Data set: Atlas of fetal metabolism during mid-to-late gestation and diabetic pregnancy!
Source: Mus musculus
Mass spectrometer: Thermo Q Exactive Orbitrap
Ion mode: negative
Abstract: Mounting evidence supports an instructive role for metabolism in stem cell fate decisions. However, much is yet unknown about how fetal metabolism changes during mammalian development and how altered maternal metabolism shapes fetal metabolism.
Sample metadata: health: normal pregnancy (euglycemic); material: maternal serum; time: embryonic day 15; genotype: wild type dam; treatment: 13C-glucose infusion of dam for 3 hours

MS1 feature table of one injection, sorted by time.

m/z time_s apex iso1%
151.0384 108 2.4e5 -
554.3069 108 2.1e5 -
150.9468 108 2.0e5 -
197.1167 108 2.0e5 -
198.1486 108 1.8e5 -
211.0962 108 1.7e5 -
182.9888 108 1.7e5 -
254.1397 108 1.7e5 -
435.2498 108 1.5e5 -
405.2628 111 4.2e5 -
285.2055 111 4.1e5 -
280.2978 111 3.9e5 -
185.1168 111 3.5e5 -
173.1167 111 2.9e5 -
387.1817 111 2.2e5 -
372.2164 111 2.2e5 -
431.2087 111 2.1e5 -
297.1330 111 1.9e5 -
311.1854 111 1.8e5 -
213.1119 111 1.7e5 -
253.0707 114 4.5e5 -
130.0938 114 4.5e5 -
313.1182 114 3.6e5 -
156.1014 114 3.1e5 -
241.1067 114 2.8e5 -
407.2058 114 1.7e5 -
201.1117 114 1.7e5 -
243.1223 114 1.5e5 -
182.8965 114 1.4e5 -
269.1024 114 1.3e5 -
229.1071 114 1.0e5 -
391.2110 117 4.7e5 -
281.1741 117 4.6e5 -
267.1230 117 4.4e5 -
267.0866 117 4.3e5 -
185.0804 117 4.2e5 -
183.1011 117 3.8e5 -
187.0960 117 3.8e5 -
309.1695 117 3.2e5 -
215.0912 117 2.9e5 -
169.0854 117 2.9e5 -
241.1431 117 2.8e5 -
193.0491 117 2.8e5 -
285.1327 117 2.5e5 -
227.0914 117 2.5e5 -
242.1389 117 2.3e5 -
297.1696 117 2.3e5 -
295.0812 117 2.2e5 -
154.0857 117 2.1e5 -
216.1226 117 2.1e5 -
271.1178 117 2.0e5 -
213.0758 117 1.8e5 -
281.1018 117 1.8e5 -
257.1024 117 1.6e5 -
243.0861 117 1.5e5 -
171.0647 117 1.4e5 -
238.1265 117 1.4e5 -
297.0966 117 1.1e5 -
127.0384 117 1.1e5 -
185.1279 120 3.3e5 -
215.0006 120 1.5e5 -
168.0803 120 1.1e5 -
135.0601 122 1.7e5 -
144.0438 122 1.5e5 -
245.0380 122 1.1e5 -
182.9697 122 9.7e4 -
203.0005 125 4.2e5 -
137.0228 125 2.9e5 -
172.9627 125 2.8e5 -
172.9745 125 2.4e5 -
171.0106 125 2.1e5 -
173.0205 125 1.6e5 -
535.1979 125 1.3e5 -
182.9540 125 1.0e5 -
132.0438 125 9.6e4 -
255.1901 125 9.5e4 -
249.0870 128 3.5e5 -
179.0099 128 2.7e5 -
79.9553 128 1.9e5 -
165.0542 128 1.8e5 -
353.0084 128 1.6e5 -
519.2030 128 1.0e5 -
135.0269 128 9.2e4 -
278.3699 128 5.3e4 -
103.0748 131 3.8e5 -
281.3195 131 1.4e5 -
112.9594 131 6.9e4 -
173.0524 134 2.7e5 -
243.0220 134 2.0e5 -
182.9710 134 9.9e4 -
91.0537 134 9.0e4 -
184.8928 134 4.9e4 -
134.0594 134 4.7e4 -
200.0373 137 1.4e5 -
173.9851 137 1.1e5 -
171.0549 137 8.4e4 -
231.0858 137 7.5e4 -
418.1205 137 4.4e4 -
280.3094 140 2.8e5 -
89.0592 140 1.2e5 -
